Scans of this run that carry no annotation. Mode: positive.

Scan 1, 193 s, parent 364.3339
Mass | RA
----- | -----
57.072 | 0.08
149.024 | 0.22
150.026 | 0.11
172.113 | 0.05
247.133 | 0.05
248.137 | 0.09
253.252 | 0.05
254.254 | 0.06
255.257 | 0.16
323.225 | 0.42
327.290 | 0.07
328.287 | 0.08
329.294 | 1.00
347.306 | 0.76

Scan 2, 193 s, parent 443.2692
Mass | RA
----- | -----
309.209 | 0.92
323.227 | 0.81
324.224 | 0.02
327.219 | 0.02
341.231 | 0.03
383.246 | 0.24
383.280 | 0.03
425.254 | 0.03
443.270 | 1.00

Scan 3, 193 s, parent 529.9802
Mass | RA
----- | -----
58.069 | 0.03
140.144 | 0.09
417.294 | 0.05
472.408 | 0.01
473.908 | 0.15
473.933 | 0.04
529.982 | 1.00

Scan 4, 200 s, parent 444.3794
Mass | RA
----- | -----
59.063 | 0.31
185.119 | 0.03
270.326 | 0.01
295.217 | 0.02
300.321 | 0.01
310.216 | 0.05
323.217 | 0.02
323.237 | 0.01
324.233 | 0.05
384.250 | 0.02
427.248 | 0.02
427.326 | 0.01
427.386 | 0.02
444.382 | 1.00

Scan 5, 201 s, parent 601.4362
Mass | RA
----- | -----
59.063 | 0.06
270.310 | 0.05
271.318 | 0.06
413.321 | 0.13
481.206 | 0.07
525.360 | 0.02
541.158 | 0.02
541.195 | 0.02
541.225 | 0.04
542.330 | 0.04
543.374 | 0.05
543.443 | 0.02
584.424 | 0.03
601.433 | 1.00

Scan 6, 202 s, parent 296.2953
Mass | RA
----- | -----
121.028 | 0.03
149.023 | 1.00
205.086 | 0.21
279.160 | 0.19
296.295 | 0.37

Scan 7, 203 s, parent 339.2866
Mass | RA
----- | -----
59.066 | 0.08
60.082 | 0.01
83.090 | 0.02
88.114 | 0.02
135.118 | 0.06
158.990 | 0.02
256.164 | 0.04
256.969 | 0.03
269.298 | 0.01
321.284 | 0.11
339.288 | 1.00

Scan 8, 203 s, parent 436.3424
Mass | RA
----- | -----
149.022 | 0.31
167.032 | 0.05
167.043 | 0.03
217.046 | 0.03
258.192 | 0.04
261.036 | 0.05
270.318 | 0.11
279.165 | 0.06
377.133 | 0.05
391.284 | 0.43
401.352 | 0.08
418.374 | 0.07
419.370 | 0.16
436.347 | 1.00

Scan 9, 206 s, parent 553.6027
Mass | RA
----- | -----
270.314 | 1.00
553.607 | 0.18

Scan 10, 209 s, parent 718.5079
Mass | RA
----- | -----
229.143 | 0.07
270.325 | 0.03
328.347 | 0.04
328.388 | 0.03
353.233 | 0.04
371.245 | 0.16
383.240 | 0.08
383.259 | 0.03
387.239 | 0.03
453.362 | 0.03
525.343 | 0.07
603.547 | 0.10
667.500 | 0.03
718.508 | 1.00

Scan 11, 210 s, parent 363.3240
Mass | RA
----- | -----
57.073 | 0.02
99.114 | 0.01
149.023 | 0.08
209.151 | 0.08
220.979 | 0.01
242.954 | 0.02
251.196 | 0.30
306.313 | 0.02
310.244 | 0.02
322.308 | 0.02
328.290 | 0.07
334.192 | 0.02
346.307 | 0.04
363.323 | 1.00

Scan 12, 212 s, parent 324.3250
Mass | RA
----- | -----
57.072 | 0.02
82.069 | 0.01
83.075 | 0.04
100.078 | 0.04
149.023 | 0.07
205.091 | 0.02
223.098 | 0.02
237.135 | 0.01
242.248 | 0.02
279.097 | 0.02
279.154 | 0.04
306.292 | 0.01
324.326 | 1.00

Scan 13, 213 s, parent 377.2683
Mass | RA
----- | -----
57.073 | 0.11
99.121 | 0.11
149.024 | 0.41
179.091 | 0.06
217.057 | 0.09
247.139 | 0.13
256.961 | 0.57
261.039 | 0.08
261.144 | 0.12
268.272 | 0.07
342.309 | 0.33
359.327 | 0.09
360.318 | 0.38
377.269 | 1.00

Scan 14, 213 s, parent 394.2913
Mass | RA
----- | -----
58.078 | 0.01
97.076 | 0.30
115.139 | 0.01
149.021 | 0.19
150.028 | 0.31
151.028 | 0.24
152.032 | 0.09
168.034 | 0.02
169.034 | 0.04
282.167 | 0.05
377.261 | 0.15
377.275 | 0.19
377.333 | 0.17
394.296 | 1.00

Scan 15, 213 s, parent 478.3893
Mass | RA
----- | -----
88.113 | 1.00
298.316 | 0.03
320.291 | 0.09
478.391 | 1.00

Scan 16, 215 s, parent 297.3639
Mass | RA
----- | -----
55.058 | 0.05
57.072 | 0.03
69.072 | 0.05
83.087 | 0.04
97.109 | 0.07
122.034 | 0.03
149.023 | 1.00
150.026 | 0.97
195.084 | 0.03
205.091 | 0.08
206.090 | 0.27
210.169 | 0.03
256.266 | 0.07
280.161 | 0.31

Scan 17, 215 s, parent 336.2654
Mass | RA
----- | -----
81.072 | 0.01
319.274 | 0.02
336.267 | 1.00

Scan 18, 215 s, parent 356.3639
Mass | RA
----- | -----
59.064 | 0.99
298.311 | 0.18
338.381 | 0.02
339.323 | 0.03
356.365 | 1.00

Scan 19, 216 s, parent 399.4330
Mass | RA
----- | -----
102.128 | 0.43
175.017 | 0.02
298.311 | 1.00
399.429 | 0.23

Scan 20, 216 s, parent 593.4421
Mass | RA
----- | -----
89.060 | 0.03
133.086 | 0.05
177.111 | 0.04
221.139 | 0.02
296.332 | 0.13
298.307 | 0.02
341.348 | 0.02
385.371 | 0.02
450.276 | 0.02
458.793 | 0.02
576.417 | 0.01
584.926 | 0.25
585.426 | 0.02
593.443 | 1.00

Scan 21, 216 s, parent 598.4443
Mass | RA
----- | -----
298.310 | 0.12
299.315 | 0.22
300.317 | 0.24
301.141 | 1.00
301.317 | 0.05
320.292 | 0.08
598.446 | 0.25

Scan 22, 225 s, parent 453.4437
Mass | RA
----- | -----
59.062 | 0.18
59.067 | 0.06
59.080 | 0.05
88.112 | 0.03
371.170 | 0.04
393.323 | 0.06
418.346 | 0.04
436.378 | 0.05
453.443 | 1.00

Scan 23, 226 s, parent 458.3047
Mass | RA
----- | -----
289.101 | 0.06
290.102 | 0.04
345.162 | 0.10
346.163 | 0.24
401.225 | 0.19
402.228 | 1.00
441.330 | 0.04

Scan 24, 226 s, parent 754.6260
Mass | RA
----- | -----
184.074 | 0.14
254.210 | 0.16
298.310 | 1.00
298.349 | 0.88
401.201 | 0.10
401.227 | 0.36
457.288 | 0.26
498.352 | 0.11
516.346 | 0.15
566.464 | 0.18
566.499 | 0.12
689.558 | 0.14
736.549 | 0.10
736.589 | 0.30

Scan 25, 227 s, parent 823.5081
Mass | RA
----- | -----
116.053 | 0.10
164.021 | 0.25
184.075 | 0.03
259.161 | 0.02
423.327 | 0.28
565.322 | 0.02
625.460 | 0.06
673.452 | 0.02
761.255 | 0.02
787.482 | 0.03
805.637 | 0.04
806.466 | 0.16
806.512 | 0.04
823.518 | 1.00

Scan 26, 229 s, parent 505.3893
Mass | RA
----- | -----
89.062 | 0.06
133.086 | 0.07
175.095 | 0.03
177.115 | 0.05
221.142 | 0.04
309.193 | 0.03
333.783 | 0.02
362.220 | 0.06
370.735 | 0.04
488.368 | 0.04
496.876 | 0.59
497.369 | 0.02
503.325 | 0.02
505.388 | 1.00

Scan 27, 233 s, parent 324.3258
Mass | RA
----- | -----
81.069 | 0.01
85.099 | 0.01
137.092 | 0.01
149.022 | 0.05
205.083 | 0.02
242.252 | 0.01
279.156 | 0.06
282.149 | 0.01
324.325 | 1.00

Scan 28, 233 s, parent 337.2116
Mass | RA
----- | -----
59.063 | 1.00
59.089 | 0.03
279.099 | 0.06
302.293 | 0.03
319.320 | 0.03
320.269 | 0.04
320.313 | 0.05
337.212 | 0.62

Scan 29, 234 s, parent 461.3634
Mass | RA
----- | -----
89.061 | 0.07
133.086 | 0.13
177.111 | 0.07
221.141 | 0.04
265.167 | 0.03
318.198 | 0.15
326.700 | 0.02
341.344 | 0.03
371.238 | 0.03
415.253 | 0.03
444.342 | 0.20
452.849 | 0.69
459.284 | 0.07
461.362 | 1.00

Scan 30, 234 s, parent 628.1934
Mass | RA
----- | -----
207.032 | 0.08
223.063 | 0.22
241.073 | 0.06
266.997 | 0.18
281.050 | 0.19
297.082 | 0.08
341.018 | 0.19
355.071 | 0.95
371.101 | 1.00
429.087 | 0.11
439.345 | 0.05
445.119 | 0.30
593.152 | 0.08
628.197 | 0.80

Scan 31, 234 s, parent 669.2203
Mass | RA
----- | -----
59.062 | 0.08
184.132 | 0.18
185.145 | 0.03
203.150 | 0.08
279.087 | 0.05
284.335 | 0.02
412.276 | 0.04
430.283 | 0.02
467.382 | 0.13
468.384 | 0.10
497.405 | 0.10
529.975 | 0.08
651.490 | 0.06
669.216 | 1.00

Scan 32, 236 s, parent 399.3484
Mass | RA
----- | -----
71.091 | 0.19
102.126 | 0.22
111.042 | 0.31
175.016 | 0.41
214.978 | 0.19
256.973 | 0.26
317.119 | 0.21
338.972 | 0.97
381.316 | 0.39
381.330 | 0.39
381.356 | 0.32
381.408 | 0.39
381.420 | 0.19
382.374 | 1.00

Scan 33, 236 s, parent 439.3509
Mass | RA
----- | -----
89.058 | 0.06
117.090 | 0.04
133.083 | 0.08
177.111 | 0.12
199.123 | 0.03
243.149 | 0.04
265.169 | 0.04
285.332 | 0.04
296.181 | 0.14
398.293 | 0.04
421.395 | 0.04
422.319 | 0.14
430.835 | 0.61
439.350 | 1.00

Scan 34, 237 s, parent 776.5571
Mass | RA
----- | -----
284.328 | 0.14
369.232 | 0.23
383.238 | 0.09
385.227 | 0.07
399.225 | 0.04
527.352 | 0.04
539.334 | 0.04
541.380 | 0.06
591.526 | 0.04
661.607 | 0.04
716.494 | 0.07
758.538 | 0.04
759.614 | 0.03
776.548 | 1.00

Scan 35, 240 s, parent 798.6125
Mass | RA
----- | -----
149.024 | 0.15
167.031 | 0.07
184.073 | 0.05
279.156 | 0.08
284.333 | 0.56
285.334 | 0.04
391.285 | 1.00
408.319 | 0.03
640.441 | 0.08
656.442 | 0.03
722.534 | 0.03
722.564 | 0.04
740.570 | 0.17
780.556 | 0.13

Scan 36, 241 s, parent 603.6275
Mass | RA
----- | -----
284.331 | 1.00
285.340 | 0.02
415.333 | 0.04
544.341 | 0.02
603.632 | 0.35

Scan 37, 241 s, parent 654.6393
Mass | RA
----- | -----
284.332 | 1.00
654.637 | 0.27

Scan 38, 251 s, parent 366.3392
Mass | RA
----- | -----
88.114 | 1.00
110.061 | 0.04
279.096 | 0.04
296.335 | 0.02
338.337 | 0.03
348.329 | 0.17
366.336 | 0.46

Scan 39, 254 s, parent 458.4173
Mass | RA
----- | -----
59.065 | 0.06
88.114 | 1.00
284.331 | 0.16
370.297 | 0.07
398.289 | 0.29
402.234 | 0.13
417.320 | 0.10
423.349 | 0.11
423.383 | 0.25
441.308 | 0.11
441.329 | 0.17
441.349 | 0.08
441.382 | 0.10
441.407 | 0.07

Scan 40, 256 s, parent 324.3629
Mass | RA
----- | -----
55.059 | 0.01
57.074 | 0.02
86.063 | 0.01
86.095 | 0.03
142.126 | 0.01
149.021 | 0.09
155.012 | 0.01
205.084 | 0.02
205.101 | 0.02
279.159 | 0.09
289.161 | 0.01
306.162 | 0.01
324.362 | 1.00

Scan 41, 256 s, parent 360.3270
Mass | RA
----- | -----
105.034 | 0.11
163.073 | 0.32
181.085 | 0.01
301.134 | 0.06
301.156 | 0.05
342.313 | 0.02
343.105 | 0.07
343.157 | 0.08
343.306 | 0.02
343.325 | 0.10
360.322 | 1.00

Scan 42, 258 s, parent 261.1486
Mass | RA
----- | -----
98.976 | 1.00
99.979 | 1.00
99.995 | 0.39
139.998 | 0.28
158.996 | 0.74
159.040 | 0.15
160.042 | 0.30
177.075 | 0.10
201.029 | 0.11
261.146 | 0.95

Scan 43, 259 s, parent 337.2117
Mass | RA
----- | -----
59.063 | 1.00
59.091 | 0.03
277.209 | 0.03
279.096 | 0.03
337.214 | 0.58

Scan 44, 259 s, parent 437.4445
Mass | RA
----- | -----
88.115 | 0.07
140.141 | 0.11
149.020 | 0.10
261.042 | 0.16
321.070 | 0.09
324.319 | 0.14
377.128 | 0.51
377.277 | 0.15
377.326 | 0.06
392.290 | 0.40
419.376 | 0.07
419.399 | 0.07
420.327 | 0.11
437.447 | 1.00

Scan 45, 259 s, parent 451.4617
Mass | RA
----- | -----
58.068 | 0.01
59.064 | 0.07
59.077 | 0.01
60.064 | 0.01
83.085 | 0.01
140.142 | 0.03
284.324 | 0.01
287.250 | 0.01
301.141 | 0.03
391.260 | 0.01
393.384 | 0.07
433.270 | 0.02
451.464 | 1.00

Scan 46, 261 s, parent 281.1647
Mass | RA
----- | -----
121.027 | 0.05
122.029 | 0.03
123.034 | 0.02
149.023 | 0.51
150.026 | 0.78
151.028 | 1.00
205.086 | 0.03
206.089 | 0.08
207.090 | 0.16
239.153 | 0.02
281.164 | 0.25

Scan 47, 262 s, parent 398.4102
Mass | RA
----- | -----
59.063 | 0.17
88.115 | 0.03
312.315 | 0.09
338.344 | 0.05
339.340 | 0.03
340.361 | 0.61
342.332 | 0.05
363.366 | 0.10
380.383 | 0.24
381.282 | 0.02
381.314 | 0.07
381.362 | 0.22
381.378 | 0.15
398.406 | 1.00

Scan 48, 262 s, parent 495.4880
Mass | RA
----- | -----
270.321 | 0.05
348.343 | 0.03
349.320 | 0.03
349.334 | 0.03
408.372 | 0.07
413.267 | 0.85
435.238 | 0.04
437.421 | 0.09
460.461 | 0.04
477.223 | 0.04
477.471 | 0.27
478.450 | 0.02
478.463 | 0.08
495.487 | 1.00

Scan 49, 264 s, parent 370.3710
Mass | RA
----- | -----
59.063 | 0.18
268.300 | 0.03
282.311 | 0.10
310.349 | 0.07
312.331 | 0.26
314.335 | 0.06
328.322 | 0.02
335.337 | 0.07
351.243 | 0.02
352.355 | 1.00
352.395 | 0.24
353.327 | 0.06
353.344 | 0.11

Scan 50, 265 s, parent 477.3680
Mass | RA
----- | -----
59.065 | 0.12
116.055 | 0.02
147.077 | 0.01
149.021 | 0.03
149.060 | 0.02
270.312 | 0.02
355.287 | 0.02
436.320 | 0.09
460.285 | 0.02
477.363 | 1.00

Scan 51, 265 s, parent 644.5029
Mass | RA
----- | -----
270.314 | 0.23
271.318 | 0.14
313.279 | 0.09
371.237 | 0.11
437.357 | 0.06
437.368 | 0.07
455.356 | 0.06
455.378 | 0.20
467.369 | 0.37
469.372 | 0.07
609.442 | 0.08
609.467 | 0.43
609.494 | 0.13
644.501 | 1.00

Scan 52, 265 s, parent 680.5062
Mass | RA
----- | -----
263.242 | 0.02
273.187 | 0.03
284.336 | 0.04
291.191 | 0.03
365.232 | 0.51
495.264 | 0.06
521.334 | 0.04
521.366 | 0.02
537.359 | 0.03
551.326 | 0.04
607.392 | 0.07
645.470 | 0.19
663.474 | 0.73
680.508 | 1.00

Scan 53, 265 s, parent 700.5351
Mass | RA
----- | -----
184.074 | 0.05
227.130 | 0.05
298.354 | 0.02
310.340 | 0.04
310.357 | 0.05
381.224 | 0.03
399.245 | 0.15
467.365 | 0.09
493.395 | 0.02
495.414 | 0.13
511.398 | 0.14
665.496 | 0.14
683.524 | 0.02
700.534 | 1.00

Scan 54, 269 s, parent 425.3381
Mass | RA
----- | -----
59.062 | 0.04
88.113 | 1.00
110.060 | 0.08
270.322 | 0.04
338.338 | 0.27
348.328 | 0.15
350.338 | 0.06
352.356 | 0.35
366.338 | 0.23
366.372 | 0.06
367.390 | 0.04
408.376 | 0.03
408.400 | 0.03
425.334 | 0.48

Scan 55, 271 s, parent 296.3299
Mass | RA
----- | -----
121.029 | 0.03
149.023 | 1.00
205.086 | 0.17
279.160 | 0.18
296.331 | 0.23

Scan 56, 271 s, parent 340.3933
Mass | RA
----- | -----
70.068 | 0.02
254.284 | 1.00
270.313 | 0.04
280.298 | 0.09
284.297 | 0.05
296.294 | 0.03
298.310 | 0.50
305.312 | 0.02
323.322 | 0.06
340.390 | 0.54

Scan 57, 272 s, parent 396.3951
Mass | RA
----- | -----
59.063 | 0.98
83.089 | 0.04
118.127 | 0.02
155.107 | 0.02
161.119 | 0.02
195.173 | 0.02
282.309 | 0.02
294.283 | 0.03
338.347 | 0.15
340.318 | 0.03
361.344 | 0.06
378.390 | 0.13
379.353 | 0.03
396.393 | 1.00

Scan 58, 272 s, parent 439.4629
Mass | RA
----- | -----
88.114 | 0.16
102.092 | 0.20
102.129 | 0.12
321.310 | 0.14
326.338 | 0.30
338.349 | 0.08
351.239 | 0.07
352.356 | 1.00
352.381 | 0.14
365.374 | 0.07
398.295 | 0.10
398.313 | 0.05
421.442 | 0.09
422.398 | 0.24

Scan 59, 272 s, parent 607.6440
Mass | RA
----- | -----
224.131 | 0.06
270.316 | 1.00
284.327 | 0.04
326.348 | 0.03
327.330 | 0.03
328.354 | 0.02
328.365 | 0.03
329.357 | 0.05
589.460 | 0.11

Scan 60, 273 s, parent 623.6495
Mass | RA
----- | -----
270.317 | 0.04
271.325 | 0.03
284.333 | 0.12
286.309 | 0.22
286.326 | 0.06
298.305 | 0.03
298.321 | 0.07
298.350 | 0.12
326.342 | 1.00
338.351 | 0.04
340.326 | 0.04
525.367 | 0.07
621.480 | 0.02
623.641 | 0.17

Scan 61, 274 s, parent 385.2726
Mass | RA
----- | -----
59.062 | 0.30
60.065 | 0.05
93.073 | 0.02
131.088 | 0.02
145.102 | 0.02
284.340 | 0.03
297.304 | 0.11
326.343 | 0.56
327.349 | 0.07
367.342 | 0.10
367.384 | 0.02
368.354 | 0.05
368.379 | 0.07
385.271 | 1.00

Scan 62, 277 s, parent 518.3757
Mass | RA
----- | -----
249.064 | 0.03
305.128 | 0.11
361.193 | 0.45
417.253 | 0.44
473.317 | 0.85
518.374 | 1.00

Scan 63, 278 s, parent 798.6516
Mass | RA
----- | -----
326.342 | 0.96
361.193 | 0.04
417.256 | 0.07
473.318 | 0.18
798.653 | 1.00

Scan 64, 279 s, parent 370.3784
Mass | RA
----- | -----
59.063 | 0.83
219.164 | 0.02
282.323 | 0.02
310.316 | 0.05
312.324 | 0.43
335.324 | 0.04
352.354 | 0.02
352.371 | 0.11
353.340 | 0.03
353.353 | 0.04
370.379 | 1.00

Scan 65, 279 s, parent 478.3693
Mass | RA
----- | -----
59.062 | 0.03
88.113 | 1.00
121.066 | 0.05
177.130 | 0.04
239.143 | 0.03
241.156 | 0.42
297.220 | 0.29
347.216 | 0.03
349.213 | 0.19
403.259 | 0.02
403.282 | 0.02
405.281 | 0.15
405.305 | 0.04

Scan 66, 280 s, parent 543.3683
Mass | RA
----- | -----
59.062 | 0.02
69.047 | 0.02
71.064 | 0.23
226.002 | 0.01
508.335 | 0.26
508.434 | 0.03
543.366 | 1.00

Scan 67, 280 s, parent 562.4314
Mass | RA
----- | -----
88.112 | 0.12
89.115 | 0.05
284.331 | 0.41
474.313 | 0.02
562.428 | 1.00

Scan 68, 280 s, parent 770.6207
Mass | RA
----- | -----
298.310 | 0.67
361.197 | 0.05
417.253 | 0.07
445.365 | 0.02
473.323 | 0.17
474.318 | 0.02
475.306 | 0.02
753.543 | 0.02
770.623 | 1.00

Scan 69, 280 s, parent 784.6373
Mass | RA
----- | -----
305.131 | 0.03
312.357 | 0.02
361.192 | 0.20
417.256 | 0.31
473.315 | 1.00
784.637 | 0.68

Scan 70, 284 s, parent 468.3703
Mass | RA
----- | -----
59.065 | 0.09
88.113 | 0.04
189.093 | 0.09
191.103 | 0.03
218.127 | 0.06
283.179 | 0.05
410.319 | 0.91
410.403 | 0.09
427.342 | 0.04
433.397 | 0.09
433.426 | 0.06
451.309 | 0.04
451.442 | 0.03
468.373 | 1.00

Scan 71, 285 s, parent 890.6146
Mass | RA
----- | -----
270.316 | 0.73
832.553 | 0.01
832.637 | 0.03
890.618 | 1.00

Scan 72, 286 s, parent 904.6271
Mass | RA
----- | -----
284.331 | 0.32
509.185 | 0.02
600.370 | 0.01
621.292 | 0.02
621.314 | 0.02
719.482 | 0.01
817.445 | 0.01
844.446 | 0.01
846.534 | 0.02
846.571 | 0.13
846.610 | 0.02
886.718 | 0.01
887.675 | 0.01
904.639 | 1.00

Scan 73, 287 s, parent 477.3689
Mass | RA
----- | -----
59.064 | 0.23
88.120 | 0.01
166.035 | 0.01
291.106 | 0.01
347.180 | 0.01
348.172 | 0.06
348.187 | 0.01
390.282 | 0.16
404.235 | 0.01
404.250 | 0.03
460.297 | 0.17
460.326 | 0.03
475.835 | 0.01
477.365 | 1.00

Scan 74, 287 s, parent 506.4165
Mass | RA
----- | -----
88.076 | 0.03
88.113 | 0.65
121.097 | 0.04
200.935 | 0.01
321.120 | 0.19
348.334 | 0.02
377.184 | 0.02
433.251 | 0.30
489.286 | 0.16
489.318 | 0.29
506.417 | 1.00

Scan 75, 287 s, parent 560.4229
Mass | RA
----- | -----
88.113 | 0.13
149.058 | 0.01
191.116 | 0.01
215.105 | 0.01
282.315 | 0.02
338.346 | 0.05
442.372 | 0.03
473.309 | 0.01
484.418 | 0.05
502.425 | 0.30
543.391 | 0.01
543.453 | 0.01
560.418 | 1.00

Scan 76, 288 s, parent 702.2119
Mass | RA
----- | -----
223.064 | 0.10
267.002 | 0.07
281.055 | 0.09
297.082 | 0.07
341.018 | 0.12
355.070 | 0.33
369.232 | 0.05
371.104 | 0.37
429.086 | 0.22
445.119 | 0.28
453.361 | 0.07
467.364 | 0.06
667.175 | 0.12
702.211 | 1.00

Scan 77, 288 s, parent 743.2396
Mass | RA
----- | -----
59.062 | 0.13
184.078 | 0.02
270.317 | 0.25
271.322 | 0.07
352.403 | 0.09
707.544 | 0.07
708.549 | 0.13
743.241 | 1.00

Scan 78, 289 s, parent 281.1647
Mass | RA
----- | -----
121.027 | 0.02
122.032 | 0.04
149.023 | 0.52
150.027 | 0.70
151.027 | 1.00
206.093 | 0.08
207.093 | 0.20
219.068 | 0.02
281.165 | 0.25

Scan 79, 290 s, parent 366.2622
Mass | RA
----- | -----
88.114 | 1.00
279.092 | 0.04
280.303 | 0.04
284.305 | 0.02
324.324 | 0.02
366.266 | 0.36

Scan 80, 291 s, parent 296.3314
Mass | RA
----- | -----
121.029 | 0.03
149.023 | 1.00
205.085 | 0.18
279.160 | 0.17
296.331 | 0.24

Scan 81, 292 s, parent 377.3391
Mass | RA
----- | -----
128.954 | 0.01
149.020 | 0.02
149.032 | 0.03
217.046 | 0.02
256.965 | 0.13
257.003 | 0.02
261.050 | 0.06
342.322 | 0.01
360.313 | 0.02
360.347 | 0.01
360.364 | 0.02
377.342 | 1.00

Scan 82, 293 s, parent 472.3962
Mass | RA
----- | -----
118.125 | 0.03
173.115 | 0.22
173.129 | 0.05
239.233 | 0.04
339.284 | 0.44
339.300 | 0.08
413.273 | 0.26
414.272 | 0.12
414.396 | 0.12
437.360 | 1.00
437.377 | 0.58
437.404 | 0.09
455.360 | 0.15
472.403 | 0.95

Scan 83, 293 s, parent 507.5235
Mass | RA
----- | -----
58.071 | 0.01
88.113 | 0.08
89.118 | 0.01
117.101 | 0.01
140.142 | 0.03
434.244 | 0.01
490.301 | 0.02
490.323 | 0.02
507.525 | 1.00

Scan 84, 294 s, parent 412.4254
Mass | RA
----- | -----
59.064 | 0.68
284.287 | 0.27
284.306 | 0.12
311.301 | 0.09
323.314 | 0.10
324.321 | 0.42
338.378 | 1.00
354.370 | 0.79
377.388 | 0.10
394.371 | 0.21
394.396 | 0.35
394.438 | 0.33
395.388 | 0.73
395.408 | 0.21

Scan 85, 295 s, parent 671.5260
Mass | RA
----- | -----
59.066 | 0.02
300.323 | 0.13
301.326 | 0.09
385.266 | 0.05
393.289 | 0.07
393.313 | 0.07
397.271 | 0.06
398.261 | 0.11
481.391 | 0.07
482.381 | 0.05
626.424 | 0.09
653.536 | 0.03
669.327 | 0.06
671.521 | 1.00

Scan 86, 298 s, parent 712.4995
Mass | RA
----- | -----
273.185 | 0.03
291.197 | 0.03
300.330 | 0.02
365.232 | 0.28
507.331 | 0.03
508.335 | 0.02
517.315 | 0.02
535.324 | 0.04
536.356 | 0.01
537.341 | 0.16
553.335 | 0.08
695.499 | 0.01
695.562 | 0.01
712.496 | 1.00

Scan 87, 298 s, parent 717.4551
Mass | RA
----- | -----
184.072 | 0.83
300.324 | 0.16
301.329 | 0.09
384.242 | 0.09
446.226 | 0.10
467.377 | 0.17
468.376 | 0.49
529.318 | 0.09
530.330 | 0.15
559.325 | 0.25
575.318 | 0.13
671.461 | 0.10
682.528 | 0.20
717.451 | 1.00

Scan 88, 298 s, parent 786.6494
Mass | RA
----- | -----
300.326 | 0.35
319.146 | 0.01
375.208 | 0.11
431.270 | 0.19
487.333 | 0.47
786.651 | 1.00

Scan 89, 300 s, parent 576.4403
Mass | RA
----- | -----
88.113 | 0.09
89.119 | 0.05
149.023 | 0.05
279.161 | 0.06
280.157 | 0.03
296.328 | 0.03
298.311 | 0.58
298.348 | 0.06
300.328 | 0.08
385.345 | 0.04
516.346 | 0.06
558.433 | 0.03
559.466 | 0.04
576.446 | 1.00

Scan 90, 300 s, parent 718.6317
Mass | RA
----- | -----
184.074 | 0.32
185.076 | 0.05
282.319 | 0.03
300.326 | 1.00
468.382 | 0.03
469.374 | 0.03
560.332 | 0.03
603.530 | 0.06
672.459 | 0.02
683.540 | 0.02
700.553 | 0.04
718.630 | 0.67

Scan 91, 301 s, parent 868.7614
Mass | RA
----- | -----
300.333 | 0.05
382.441 | 1.00
482.235 | 0.03
507.250 | 0.03
542.461 | 0.04
792.642 | 0.03
809.491 | 0.04
810.595 | 0.05
810.642 | 0.18
810.680 | 0.04
833.521 | 0.06
833.575 | 0.04
851.510 | 0.04
868.761 | 0.89

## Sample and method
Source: Mus musculus
Study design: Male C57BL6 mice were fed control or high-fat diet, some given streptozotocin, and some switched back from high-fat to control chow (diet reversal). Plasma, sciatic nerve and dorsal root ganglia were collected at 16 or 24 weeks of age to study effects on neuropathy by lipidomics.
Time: 16 weeks of age
Strain: C57BL/6
Material: dorsal root ganglia
Treatment: high-fat diet plus streptozotocin
Title: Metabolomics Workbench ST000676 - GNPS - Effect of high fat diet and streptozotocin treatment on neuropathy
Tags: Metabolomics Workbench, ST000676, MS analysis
